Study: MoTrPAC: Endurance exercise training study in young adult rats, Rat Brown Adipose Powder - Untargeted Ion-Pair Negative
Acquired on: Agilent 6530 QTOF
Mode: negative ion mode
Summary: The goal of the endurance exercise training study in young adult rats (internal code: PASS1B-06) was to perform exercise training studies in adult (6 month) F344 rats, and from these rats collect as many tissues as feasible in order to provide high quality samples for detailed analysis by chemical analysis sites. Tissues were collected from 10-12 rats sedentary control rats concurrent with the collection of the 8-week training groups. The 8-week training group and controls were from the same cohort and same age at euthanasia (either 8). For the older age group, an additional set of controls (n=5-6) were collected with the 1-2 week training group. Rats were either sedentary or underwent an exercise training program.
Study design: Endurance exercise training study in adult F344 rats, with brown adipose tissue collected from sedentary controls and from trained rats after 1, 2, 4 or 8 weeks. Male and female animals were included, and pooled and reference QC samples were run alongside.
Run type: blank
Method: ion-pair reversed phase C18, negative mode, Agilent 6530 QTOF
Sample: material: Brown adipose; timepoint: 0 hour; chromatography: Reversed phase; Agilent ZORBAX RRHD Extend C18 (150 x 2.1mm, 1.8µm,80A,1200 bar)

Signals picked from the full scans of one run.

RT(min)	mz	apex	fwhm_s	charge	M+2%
0.13	638.956	2.7e3	12	-	-
0.17	520.957	2.1e3	10	-	-
0.17	478.972	1.8e3	6	-	-
0.17	710.880	1.5e3	8	-	-
0.17	508.942	1.5e3	15	-	-
0.22	362.292	2.8e3	6	-	-
0.23	408.981	2.2e3	12	-	-
0.23	192.962	1.9e3	39	-	-
0.23	642.947	1.6e3	13	-	-
0.28	319.954	1.6e3	11	-	-
0.32	119.036	4.2e3	8	-	-
0.32	316.152	4.0e3	5	-	-
0.33	596.951	2.2e3	11	-	-
0.33	103.041	2.1e3	6	-	-
0.33	155.073	2.0e3	5	-	-
0.33	414.933	1.5e3	26	-	-
0.35	448.916	1.7e3	12	-	-
0.37	401.979	1.6e3	12	-	-
0.38	372.921	2.0e3	21	-	-
0.40	370.920	2.8e3	21	-	-
0.40	255.233	2.0e3	38	-	-
0.40	650.927	1.8e3	11	-	-
0.42	734.912	2.1e3	43	-	-
0.42	456.932	1.9e3	24	-	-
0.42	513.947	1.8e3	14	-	-
0.42	682.956	1.6e3	16	-	-
0.42	557.975	1.6e3	14	-	-
0.43	560.950	2.2e3	31	-	-
0.43	448.911	2.0e3	17	-	-
0.43	438.968	1.8e3	14	-	-
0.45	656.950	2.6e3	16	-	-
0.45	630.870	1.9e3	12	-	-
0.45	454.913	1.8e3	11	-	-
0.45	212.921	1.8e3	13	-	-
0.45	478.972	1.8e3	5	-	-
0.45	360.971	1.7e3	36	-	-
0.45	734.905	1.7e3	12	-	-
0.45	194.961	1.5e3	52	-	-
0.47	492.946	3.7e3	51	-	-
0.47	664.960	1.7e3	22	-	-
0.47	115.921	1.6e3	12	-	-
0.47	736.909	1.6e3	9	-	-
0.48	550.951	1.9e3	20	-	-
0.48	672.946	1.5e3	8	-	-
0.50	546.983	2.0e3	12	-	-
0.50	343.969	1.7e3	41	-	-
0.50	301.984	1.5e3	15	-	-
0.52	238.970	2.1e3	43	-	-
0.52	575.948	2.0e3	18	-	-
0.52	496.928	1.8e3	26	-	-
0.52	220.996	1.6e3	35	-	-
0.53	582.956	2.1e3	8	-	-
0.53	245.984	1.7e3	12	-	-
0.53	460.950	1.7e3	5	-	-
0.53	443.963	1.6e3	20	-	-
0.55	634.909	2.2e3	6	-	-
0.55	660.926	1.8e3	30	-	-
0.57	632.954	2.2e3	38	-	-
0.57	520.956	1.6e3	15	-	-
0.57	519.943	1.5e3	20	-	-
0.58	530.911	2.2e3	38	-	-
0.58	263.007	2.0e3	11	-	-
0.58	416.937	1.9e3	39	-	-
0.58	732.924	1.6e3	25	-	-
0.58	477.957	1.6e3	21	-	-
0.58	386.883	1.5e3	38	-	-
0.60	212.919	2.0e3	15	-	-
0.62	451.028	1.9e3	53	-	-
0.62	630.877	1.9e3	6	-	-
0.62	632.887	1.7e3	50	-	-
0.62	568.931	1.7e3	4	-	-
0.62	704.976	1.5e3	20	-	-
0.63	710.893	1.6e3	9	-	-
0.65	458.971	2.0e3	46	1	-
0.65	604.966	1.8e3	7	-	-
0.65	390.144	1.6e3	35	-	-
0.67	442.975	2.0e3	8	-	-
0.67	478.965	1.8e3	26	-	-
0.67	712.882	1.6e3	8	-	-
0.68	640.951	2.5e3	19	-	-
0.68	614.916	2.1e3	38	-	-
0.68	402.972	1.8e3	29	-	-
0.68	630.870	1.7e3	24	-	-
0.70	694.909	2.0e3	24	1	-
0.72	636.900	1.8e3	24	-	-
0.72	716.933	1.7e3	10	-	-
0.73	319.952	1.6e3	24	-	-
0.75	732.932	1.8e3	16	-	-
0.75	720.967	1.5e3	8	-	-
0.77	448.906	1.5e3	9	-	-
0.80	594.930	2.2e3	32	-	-
0.80	634.933	2.0e3	8	-	-
0.80	716.917	1.9e3	13	-	-
0.80	502.941	1.5e3	14	-	-
0.82	634.913	2.1e3	9	-	-
0.82	650.922	1.8e3	13	-	-
0.82	710.881	1.8e3	13	-	-
0.82	527.015	1.5e3	18	-	-
0.83	418.936	1.7e3	11	-	-
0.85	536.918	2.9e3	32	-	-
0.85	528.905	2.7e3	36	-	-
0.85	435.954	2.2e3	33	-	-
0.85	466.973	1.8e3	15	-	-
0.85	682.953	1.8e3	10	-	-
0.85	694.900	1.5e3	6	-	-
0.87	99.926	2.2e3	23	-	-
0.87	438.959	1.9e3	9	-	-
0.88	484.970	1.9e3	9	-	-
0.88	519.939	1.7e3	17	-	-
0.88	360.975	1.6e3	7	-	-
0.88	372.917	1.6e3	9	-	-
0.90	560.946	1.7e3	10	-	-
0.92	1037.931	3.5e3	32	-	-
0.92	132.924	2.3e3	23	-	-
0.92	550.951	1.9e3	25	-	-
0.92	582.954	1.6e3	11	-	-
0.92	378.981	1.5e3	8	-	-
0.93	216.854	3.0e3	15	-	-
0.93	368.153	2.4e3	30	-	-
0.93	612.904	2.2e3	23	-	-
0.93	696.908	1.5e3	6	-	-
0.95	496.922	1.6e3	10	-	-
0.95	296.901	1.6e3	15	-	-
0.95	513.951	1.5e3	28	-	-
0.97	370.917	3.0e3	26	-	-
0.97	578.921	2.1e3	6	-	-
0.97	396.980	1.9e3	9	-	-
0.97	652.908	1.9e3	44	-	-
0.97	212.918	1.8e3	9	-	-
0.97	530.907	1.5e3	6	-	-
0.98	626.876	2.2e3	36	-	-
0.98	594.935	2.1e3	10	-	-
0.98	100.934	1.8e3	34	-	-
0.98	559.954	1.5e3	23	-	-
1.02	130.944	4.3e3	9	-	-
1.03	984.981	4.5e3	6	-	-
1.03	719.003	3.9e3	5	-	-
1.03	483.030	3.7e3	5	-	-
1.03	899.001	3.7e3	5	-	-
1.03	444.972	2.8e3	10	-	-
1.05	859.003	4.4e3	6	-	-
1.05	969.980	3.2e3	6	-	-
1.05	1041.970	3.1e3	5	-	-
1.05	959.972	2.6e3	6	-	-
1.07	565.030	4.1e3	5	-	-
1.07	1155.998	3.9e3	4	-	-
1.07	1106.503	3.7e3	4	-	-
1.07	807.117	3.7e3	4	-	-
1.07	725.117	3.4e3	4	-	-
1.07	1197.998	3.1e3	4	-	-
1.08	973.979	4.5e3	6	-	-
1.08	1123.974	4.1e3	5	-	-
1.08	712.911	4.1e3	4	-	-
1.08	1185.988	3.9e3	4	-	-
1.08	566.987	3.7e3	7	-	-
1.08	1066.979	3.6e3	6	-	-
1.08	950.007	3.5e3	4	-	-
1.08	887.979	3.0e3	5	-	-
1.08	983.993	2.6e3	11	-	-
1.10	902.979	4.6e3	6	-	-
1.10	896.970	4.1e3	6	-	-
1.10	1061.984	3.9e3	6	-	-
1.13	318.975	4.4e3	7	-	-
1.13	658.944	3.7e3	6	-	-
1.13	358.967	3.1e3	6	-	-
1.13	438.969	3.0e3	6	-	-
1.13	232.976	2.8e3	6	-	-
1.13	614.977	2.4e3	7	-	-
1.15	558.963	4.3e3	6	-	-
1.15	616.927	4.0e3	6	-	-
1.15	640.955	3.7e3	4	-	-
1.15	436.949	3.7e3	5	-	-
1.15	382.983	2.9e3	6	-	-
1.15	716.924	2.3e3	4	-	-
1.15	550.890	2.1e3	5	-	-
1.15	416.938	1.9e3	6	-	-
1.15	441.968	1.6e3	4	-	-
1.15	578.927	1.5e3	4	-	-
1.17	158.939	4.1e3	7	-	-
1.17	534.924	3.9e3	5	-	-
1.17	352.948	3.8e3	6	-	-
1.17	576.938	3.7e3	5	-	-
1.17	394.963	2.8e3	6	-	-
1.17	368.922	2.8e3	5	-	-
1.17	374.928	2.7e3	5	-	-
1.17	532.925	2.5e3	4	-	-
1.17	536.921	2.4e3	5	-	-
1.17	115.921	2.2e3	4	-	-
1.17	270.942	2.1e3	11	-	-
1.17	494.939	1.8e3	5	-	-
1.17	530.905	1.8e3	5	-	-
1.17	296.900	1.7e3	4	-	-
1.17	432.954	1.6e3	5	-	-
1.17	694.909	1.6e3	5	-	-
1.17	232.869	1.6e3	5	-	-
1.17	118.927	1.5e3	6	-	-
1.18	476.962	3.1e3	5	-	-
1.18	410.939	2.4e3	7	-	-
1.18	245.036	2.4e3	8	-	-
1.18	219.978	2.1e3	4	-	-
1.18	412.934	1.9e3	6	-	-
1.18	231.978	1.8e3	4	-	-
1.18	173.013	1.8e3	9	-	-
1.18	628.876	1.5e3	4	-	-
1.20	117.929	2.5e3	7	-	-
1.20	100.934	2.5e3	6	-	-
1.20	311.179	2.5e3	3	-	-
1.20	368.154	2.3e3	7	-	-
1.20	202.989	1.9e3	5	-	-
1.21	152.120	4.2e3	4	-	-
1.23	232.082	3.8e3	5	-	-
1.23	308.068	2.0e3	7	-	-
1.25	214.181	4.4e3	10	-	-
1.25	306.109	3.9e3	4	-	-
1.25	263.006	3.5e3	6	-	-
1.25	241.023	2.6e3	4	-	-
1.25	436.075	2.3e3	4	-	-
1.25	237.079	2.2e3	3	-	-
1.25	249.099	1.6e3	5	-	-
1.26	264.119	3.5e3	4	-	-
1.26	252.099	2.9e3	4	-	-
1.26	91.051	2.9e3	6	-	-
1.26	221.086	2.5e3	5	-	-
1.26	210.922	2.4e3	11	-	-
1.26	249.039	2.1e3	6	-	-
1.26	149.075	1.8e3	4	-	-
1.26	132.068	1.6e3	5	-	-
1.28	185.076	2.4e3	4	-	-
1.28	277.134	1.7e3	5	-	-
1.30	280.055	1.9e3	4	-	-
1.35	204.943	1.7e3	4	-	-
1.36	159.939	2.3e3	10	-	-
1.40	255.232	2.4e3	12	-	-
1.40	346.296	1.7e3	11	-	-
1.41	543.058	4.1e3	12	-	-
1.41	1079.942	3.5e3	3	-	-
1.41	519.069	3.1e3	12	-	-
1.41	661.033	2.4e3	12	-	-
1.41	359.125	2.1e3	4	-	-
1.41	447.041	1.8e3	7	-	-
1.43	341.152	4.5e3	6	-	-
1.43	367.097	4.1e3	7	-	-
1.43	437.067	4.1e3	11	-	-
1.43	505.158	4.0e3	5	-	-
1.43	485.071	3.8e3	8	-	-
1.43	237.029	3.7e3	9	-	-
1.43	561.057	3.6e3	11	-	-
1.43	115.921	3.4e3	9	-	-
1.43	539.034	3.1e3	4	-	-
1.43	479.054	3.1e3	10	-	-
1.43	523.130	3.0e3	5	-	-
1.43	567.072	2.8e3	9	-	-
1.43	579.027	2.8e3	11	-	-
1.43	161.913	2.7e3	10	-	-
1.43	265.166	2.5e3	5	-	-
1.43	599.117	2.4e3	4	-	-
1.43	605.133	2.4e3	4	-	-
1.43	360.077	2.3e3	5	-	-
1.43	441.128	2.2e3	7	-	-
1.43	625.062	2.0e3	7	-	-
1.43	118.928	2.0e3	19	-	-
1.43	637.027	2.0e3	12	-	-
1.43	449.102	1.9e3	10	-	-
1.43	296.185	1.8e3	11	-	-
1.43	743.036	1.7e3	9	-	-
1.43	278.074	1.7e3	8	-	-
1.43	384.148	1.6e3	30	-	-
1.43	681.119	1.6e3	4	-	-
1.43	745.027	1.5e3	4	-	-
1.43	679.007	1.5e3	5	-	-
1.45	525.088	4.2e3	11	-	-
1.45	403.068	3.5e3	9	-	-
1.45	497.023	2.5e3	12	-	-
1.45	621.036	2.4e3	7	-	-
1.45	285.094	2.4e3	11	-	-
1.45	655.014	2.3e3	12	-	-
1.45	491.005	1.9e3	4	-	-
1.45	389.111	1.8e3	5	-	-
1.45	291.990	1.7e3	6	-	-
1.45	390.142	1.5e3	6	-	-
1.46	368.153	3.9e3	7	-	-
1.46	245.035	3.1e3	40	-	-
1.46	540.972	2.3e3	7	-	-
1.46	601.073	2.2e3	8	-	-
1.46	575.002	1.9e3	7	-	-
1.46	460.950	1.6e3	12	-	-
1.46	738.960	1.5e3	9	-	-
1.46	719.024	1.5e3	11	-	-
1.48	619.046	3.7e3	12	-	-
1.48	573.008	2.5e3	11	-	-
1.48	263.008	1.9e3	47	-	-
1.48	796.971	1.8e3	9	-	-
1.48	364.056	1.7e3	6	-	-
1.48	606.980	1.6e3	14	-	-
1.48	142.021	1.5e3	23	-	-
1.50	701.048	2.0e3	9	-	-
1.50	652.926	1.7e3	11	-	-
1.50	401.976	1.6e3	10	-	-
1.50	496.931	1.5e3	7	-	-
1.51	720.976	2.6e3	10	-	-
1.51	524.977	2.2e3	15	-	-
1.51	612.908	1.9e3	4	-	-
1.51	762.973	1.6e3	10	-	-
1.51	435.961	1.5e3	13	-	-
1.51	464.985	1.5e3	18	-	-
1.53	477.966	2.2e3	12	-	-
1.53	358.970	1.7e3	8	-	-
1.55	202.988	2.8e3	19	-	-
1.55	378.946	1.9e3	8	-	-
1.55	700.930	1.5e3	8	-	-
1.55	366.995	1.5e3	18	-	-
1.56	577.940	1.6e3	14	-	-
1.56	360.976	1.6e3	13	-	-
1.56	537.909	1.5e3	5	-	-
1.58	542.952	2.7e3	11	-	-
1.58	384.967	1.9e3	12	-	-
1.58	546.984	1.7e3	14	-	-
1.58	438.961	1.7e3	9	-	-
1.58	378.985	1.6e3	15	-	-
1.60	734.915	2.4e3	10	-	-
1.60	660.935	1.9e3	17	-	-
1.60	460.964	1.8e3	7	-	-
1.60	858.916	1.8e3	35	-	-
1.60	780.949	1.7e3	17	-	-
1.60	682.951	1.7e3	8	-	-
1.60	345.010	1.7e3	21	-	-
1.60	431.953	1.6e3	21	-	-
1.60	646.980	1.6e3	15	-	-
1.60	654.905	1.6e3	4	-	-
1.60	572.937	1.6e3	23	-	-
1.60	642.954	1.5e3	19	-	-
1.61	446.905	2.4e3	23	-	-
1.61	566.971	2.0e3	18	-	-
1.61	127.002	1.8e3	15	-	-
1.61	448.996	1.6e3	18	-	-
1.63	410.937	3.6e3	11	-	-
1.63	540.968	2.5e3	22	-	-
1.63	690.916	1.9e3	16	-	-
1.63	856.911	1.8e3	10	-	-
1.63	402.972	1.7e3	28	-	-
1.65	554.882	2.4e3	14	-	-
1.65	578.934	2.4e3	27	1	-
1.65	484.977	2.1e3	52	-	-
1.65	424.001	2.0e3	43	-	-
1.65	564.980	1.9e3	11	-	-
1.65	442.974	1.9e3	17	-	-
1.65	520.960	1.8e3	12	-	-
1.65	320.973	1.7e3	12	-	-
1.66	334.977	4.3e3	48	-	-
1.66	622.974	2.6e3	31	-	-
1.66	678.945	2.0e3	17	-	-
1.66	798.945	1.9e3	18	-	-
1.68	756.948	2.8e3	12	-	-
1.68	538.928	2.0e3	14	-	-
1.68	448.906	1.9e3	8	-	-
1.68	358.957	1.9e3	9	-	-
1.68	509.015	1.8e3	37	-	-
1.70	716.952	2.6e3	13	-	-
1.70	626.880	2.1e3	17	-	-
1.70	530.911	2.1e3	22	-	-
1.71	452.919	2.9e3	19	-	-
1.71	432.953	1.8e3	26	-	-
1.73	628.875	2.7e3	15	-	-
1.73	838.942	2.0e3	22	-	-
1.73	471.971	1.8e3	22	-	-
1.73	429.013	1.5e3	25	-	-
1.73	513.953	1.5e3	18	-	-
1.75	116.972	2.2e3	40	-	-
1.75	465.000	1.6e3	11	-	-
1.76	652.926	2.9e3	11	1	-
1.76	176.988	2.9e3	46	-	-
1.76	676.937	2.3e3	25	-	-
1.76	736.916	1.9e3	19	-	-
1.76	448.900	1.6e3	8	-	-
1.76	474.867	1.6e3	9	-	-
1.76	602.968	1.6e3	11	-	-
1.78	475.056	2.5e3	9	-	-
1.78	311.050	2.4e3	8	-	-
1.78	742.930	1.8e3	19	-	-
1.78	557.057	1.7e3	7	-	-
1.78	493.025	1.6e3	5	-	-
1.78	214.859	1.6e3	26	-	-
1.80	587.003	4.2e3	44	-	-
1.80	522.971	3.3e3	47	-	-
1.80	235.063	1.9e3	8	-	-
1.80	498.932	1.8e3	15	-	-
1.80	571.940	1.7e3	29	-	-
1.81	393.053	3.0e3	9	-	-
1.81	604.973	2.4e3	44	-	-
1.81	575.029	2.0e3	8	-	-
1.81	119.947	2.0e3	23	-	-
1.81	569.011	1.5e3	9	-	-
1.81	524.971	1.5e3	11	-	-
1.83	416.937	3.3e3	55	-	-
1.83	411.025	1.9e3	7	-	-
1.83	613.902	1.7e3	7	-	-
1.83	511.015	1.7e3	21	-	-
1.83	459.972	1.7e3	11	-	-
1.83	704.007	1.6e3	13	-	-
1.83	726.984	1.6e3	12	-	-
